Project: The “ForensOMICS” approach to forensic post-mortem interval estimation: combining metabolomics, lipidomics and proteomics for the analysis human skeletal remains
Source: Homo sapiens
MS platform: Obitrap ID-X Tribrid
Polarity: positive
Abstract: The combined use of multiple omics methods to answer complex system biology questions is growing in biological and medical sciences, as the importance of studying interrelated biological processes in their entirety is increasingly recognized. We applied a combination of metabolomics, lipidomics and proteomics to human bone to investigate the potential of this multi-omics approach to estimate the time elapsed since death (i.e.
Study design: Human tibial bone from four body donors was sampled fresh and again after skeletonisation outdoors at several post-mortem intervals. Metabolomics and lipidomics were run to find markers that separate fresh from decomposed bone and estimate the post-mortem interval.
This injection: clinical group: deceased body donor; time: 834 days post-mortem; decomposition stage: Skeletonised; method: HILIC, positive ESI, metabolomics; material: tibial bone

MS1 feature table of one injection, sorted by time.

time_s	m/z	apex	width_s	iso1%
643	220.1050	6.8e4	4	-
644	439.2768	5.0e4	5	-
645	125.9858	2.4e5	6	-
645	439.2291	1.3e5	8	19
645	579.4246	1.2e5	13	17
645	427.2766	7.1e4	2	-
645	835.5839	6.5e4	6	-
645	377.2216	6.2e4	3	40
645	413.2138	6.1e4	4	-
645	173.4623	6.1e4	14	-
645	813.5707	5.8e4	49	-
645	992.7418	5.4e4	2	-
645	541.2716	5.3e4	5	-
646	345.2239	5.9e4	4	-
646	435.1955	5.2e4	6	-
647	125.9858	2.0e5	6	-
648	112.0865	6.6e4	7	-
649	356.2399	1.1e5	6	15
649	379.2086	7.1e4	5	-
649	623.3138	6.0e4	5	36
650	567.2874	8.4e4	6	26
651	344.2399	1.0e5	5	16
651	517.2974	5.1e4	9	56
652	202.1656	2.0e5	4	9
653	455.2240	7.2e4	4	-
654	273.2025	8.7e4	5	-
655	257.1964	7.1e4	5	-
655	552.2762	5.7e4	7	37
655	139.9874	7.6e4	6	-
655	143.9585	6.5e4	4	-
655	413.2138	6.2e4	4	-
655	186.9804	4.9e4	5	-
656	494.8109	1.8e5	2	-
656	184.9849	1.1e5	5	-
656	471.7950	1.1e5	2	-
656	303.8828	8.4e4	4	-
656	470.8111	6.2e4	2	-
656	391.2191	5.2e4	4	-
657	118.0858	3.5e5	22	-
657	338.1425	2.5e5	3	-
657	510.3135	1.2e5	4	14
657	316.1606	7.5e4	5	-
657	257.1713	7.2e4	10	-
657	413.2615	6.7e4	4	-
657	192.1377	6.7e4	98	-
657	326.6972	5.6e4	6	-
657	550.4177	5.4e4	2	-
657	491.3730	5.1e4	6	-
657	471.3030	5.1e4	3	-
658	259.1869	2.1e5	5	11
658	131.1286	9.4e4	5	-
658	312.6941	8.8e4	5	26
659	285.2025	1.8e5	4	12
659	121.9657	5.1e4	53	-
660	356.2399	1.1e5	4	-
661	439.2530	5.1e4	5	-
662	494.8105	1.0e5	3	-
662	186.1343	9.6e4	6	-
662	471.7947	6.5e4	4	-
664	220.1497	8.5e4	6	44
664	548.3920	5.1e4	4	-
665	125.9858	2.5e5	9	-
667	273.2024	1.2e5	4	-
667	328.2325	1.0e5	10	13
670	118.0858	3.0e5	11	-
670	342.2241	8.1e4	5	15
670	367.1207	6.4e4	4	-
670	563.0669	5.0e4	4	-
671	413.2614	8.8e4	5	-
672	365.1050	2.7e5	5	14
672	433.0919	2.0e5	5	11
672	427.0749	1.1e5	4	18
672	401.2612	9.5e4	6	19
672	396.0344	6.6e4	5	-
672	532.0082	6.0e4	6	-
672	423.0635	5.2e4	5	-
673	370.2445	7.3e4	3	-
673	324.1269	6.6e4	4	-
673	464.0211	5.8e4	4	-
673	501.0790	5.1e4	4	-
674	330.2238	1.3e5	9	-
675	527.3286	5.7e4	5	-
676	248.6524	5.2e4	5	-
677	271.1869	2.5e5	3	9
677	301.1974	1.2e5	5	-
677	398.2506	6.2e4	6	-
679	306.8920	5.7e4	7	-
682	457.2875	5.1e4	5	-
682	316.2083	1.2e5	4	-
683	494.8106	3.4e5	2	-
683	471.7946	2.0e5	4	-
686	494.8109	2.2e5	2	-
686	397.7290	4.9e4	4	-
688	277.1631	5.0e4	5	-
690	118.0858	3.3e5	32	-
691	244.1760	9.6e4	4	-
692	471.7945	1.2e5	4	-
692	470.8104	8.2e4	3	-
694	328.2081	7.0e4	5	-
698	399.2456	4.9e4	5	-
701	471.7947	2.5e5	2	-
701	303.8828	1.3e5	2	-
701	470.8108	1.1e5	4	-
703	220.9338	1.1e5	77	-
708	202.2271	2.2e5	6	12
708	328.2080	9.8e4	5	12
709	245.1712	1.2e5	4	-
709	494.8104	2.9e5	4	17
709	471.7944	1.6e5	4	-
709	453.7838	8.6e4	3	-
709	470.8105	6.5e4	5	-
709	492.8151	5.6e4	5	-
711	349.1899	5.1e4	3	41
721	173.4604	5.5e4	4	-
725	343.8743	5.5e4	47	-
726	231.1556	2.3e5	5	9
728	494.8104	3.5e5	2	16
728	471.7944	2.2e5	2	12
728	303.8827	2.0e5	8	-
728	184.9849	1.8e5	7	-
728	470.8104	1.1e5	3	-
728	139.9874	1.1e5	7	-
728	492.8152	1.0e5	3	-
728	570.7104	8.9e4	2	-
728	453.7842	8.3e4	2	-
728	140.9952	7.6e4	7	-
728	186.9803	6.8e4	7	-
728	489.8052	6.5e4	6	-
728	512.8202	6.3e4	3	-
728	306.8915	6.1e4	7	-
728	587.7367	5.1e4	2	-
728	564.3570	1.2e5	11	-
728	173.4604	8.9e4	2	-
728	696.4353	6.4e4	13	-
728	143.9585	6.3e4	7	-
728	601.9393	5.9e4	7	-
728	372.2587	5.7e4	22	-
729	652.4094	7.7e4	20	-
729	660.4827	7.1e4	3	-
729	689.9914	6.1e4	12	48
729	416.2846	6.0e4	6	-
729	770.5476	5.6e4	3	-
736	152.9466	5.1e4	102	-
740	240.1798	5.8e4	12	-
742	494.8105	1.5e5	6	14
742	471.7946	9.9e4	6	10
742	303.8827	9.7e4	10	-
748	294.8774	5.0e4	22	-
748	494.8105	1.5e5	3	-
748	471.7945	8.9e4	3	-
750	164.9199	8.8e4	24	-
751	287.8601	6.3e4	19	-
751	226.8902	6.3e4	15	-
754	382.8365	5.2e4	4	-
754	142.9381	1.5e5	23	-
754	262.8870	1.3e5	21	-
754	376.8197	5.1e4	4	-
755	371.8644	7.7e4	16	-
755	386.8289	7.3e4	12	-
755	486.8574	5.3e4	9	-
755	257.9316	4.9e4	7	-
756	292.9411	6.8e4	13	-
757	366.9089	1.1e5	9	-
757	252.9762	6.8e4	6	-
757	248.0208	6.7e4	4	-
757	481.9020	5.3e4	7	-
757	496.8667	5.1e4	6	-
757	367.9705	5.0e4	6	-
757	218.9740	9.4e4	26	-
757	121.9657	8.3e4	128	-
757	269.9252	5.6e4	11	-
757	283.9056	5.5e4	10	-
757	712.9506	5.2e4	3	-
758	381.8734	1.5e5	8	-
758	501.8221	5.1e4	9	-
768	297.8965	6.7e4	22	-
770	164.9199	7.1e4	14	-
776	111.0090	5.4e4	8	-
777	202.9964	1.3e5	9	14
777	152.0355	8.1e4	9	-
777	241.9987	5.8e4	5	-
777	129.0196	5.8e4	9	-
777	239.9657	6.3e4	10	-
777	169.0452	5.2e4	9	-
778	272.9412	7.1e4	12	-
785	303.8827	8.2e4	10	-
791	127.0578	7.0e4	86	-
791	164.9200	5.8e4	28	-
795	535.3984	6.4e4	8	-
811	494.8106	5.2e4	6	-
812	288.9208	7.3e4	29	-
814	118.0858	1.8e5	9	-
815	226.8902	5.5e4	32	-
819	316.9131	5.0e4	41	-
820	307.9050	9.2e4	29	-
820	386.8632	7.2e4	42	-
821	102.9699	7.9e4	27	-
821	516.8198	5.9e4	28	-
822	362.8852	2.2e5	15	6
822	412.8621	2.1e5	20	-
